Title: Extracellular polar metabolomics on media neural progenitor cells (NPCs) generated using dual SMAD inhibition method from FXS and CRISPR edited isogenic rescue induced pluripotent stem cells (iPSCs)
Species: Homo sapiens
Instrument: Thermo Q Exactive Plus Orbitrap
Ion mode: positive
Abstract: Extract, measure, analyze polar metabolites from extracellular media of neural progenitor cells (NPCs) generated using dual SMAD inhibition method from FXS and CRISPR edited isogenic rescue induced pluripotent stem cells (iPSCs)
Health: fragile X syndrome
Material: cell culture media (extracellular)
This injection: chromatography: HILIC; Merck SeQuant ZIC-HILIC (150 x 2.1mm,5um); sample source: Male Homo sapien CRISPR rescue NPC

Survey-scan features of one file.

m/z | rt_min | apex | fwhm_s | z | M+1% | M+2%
138.102 | 4.44 | 1.1e6 | 78 | - | - | -
136.062 | 4.47 | 8.6e6 | 146 | - | - | -
242.099 | 4.47 | 2.2e6 | 27 | 1 | 12 | -
328.138 | 4.49 | 5.8e5 | 34 | 1 | 22 | -
245.095 | 4.51 | 7.6e5 | 24 | 1 | 16 | -
111.092 | 4.56 | 9.3e5 | 52 | - | - | -
95.061 | 4.56 | 8.6e5 | 152 | - | - | -
138.102 | 4.59 | 1.2e6 | 7 | - | - | -
210.133 | 4.59 | 1.1e6 | 16 | 1 | 10 | -
137.046 | 4.59 | 5.4e5 | 23 | - | - | -
131.118 | 4.63 | 1.9e6 | 65 | - | - | -
114.066 | 4.68 | 1.3e6 | 21 | - | - | -
166.072 | 4.68 | 1.1e6 | 17 | - | - | -
118.065 | 4.71 | 6.8e5 | 6 | - | - | -
121.084 | 4.73 | 3.4e6 | 6 | - | - | -
113.107 | 4.75 | 3.7e6 | 59 | - | - | -
72.081 | 4.75 | 1.3e6 | 67 | - | - | -
250.050 | 4.78 | 2.6e6 | 24 | - | - | -
104.071 | 4.78 | 1.6e6 | 13 | - | - | -
90.092 | 4.78 | 1.4e6 | 70 | - | - | -
118.065 | 4.80 | 3.2e6 | 7 | 1 | 9 | 7
156.042 | 4.80 | 1.0e6 | 47 | - | - | -
166.086 | 4.82 | 1.0e8 | 13 | 1 | 10 | -
120.081 | 4.82 | 9.9e7 | 13 | 1 | 0 | -
121.084 | 4.82 | 8.9e6 | 11 | 1 | 5 | -
103.054 | 4.82 | 6.9e6 | 13 | 1 | 9 | -
234.077 | 4.82 | 2.2e6 | 27 | 1 | 8 | 6
144.081 | 4.82 | 1.6e6 | 9 | 1 | 13 | -
149.060 | 4.82 | 1.4e6 | 13 | 1 | 12 | -
131.049 | 4.82 | 1.0e6 | 14 | 1 | 11 | -
91.055 | 4.82 | 9.0e5 | 10 | - | - | -
107.049 | 4.82 | 7.9e5 | 13 | - | - | -
210.050 | 4.82 | 7.5e5 | 21 | - | - | -
138.102 | 4.85 | 1.3e6 | 16 | - | - | -
190.086 | 4.85 | 9.0e5 | 13 | - | - | -
166.072 | 4.87 | 5.5e5 | 6 | - | - | -
294.154 | 4.90 | 2.3e6 | 19 | 1 | 15 | -
276.144 | 4.90 | 1.5e6 | 19 | 1 | 11 | -
316.136 | 4.92 | 6.0e5 | 16 | 1 | 12 | -
180.138 | 4.92 | 5.8e5 | 56 | - | - | -
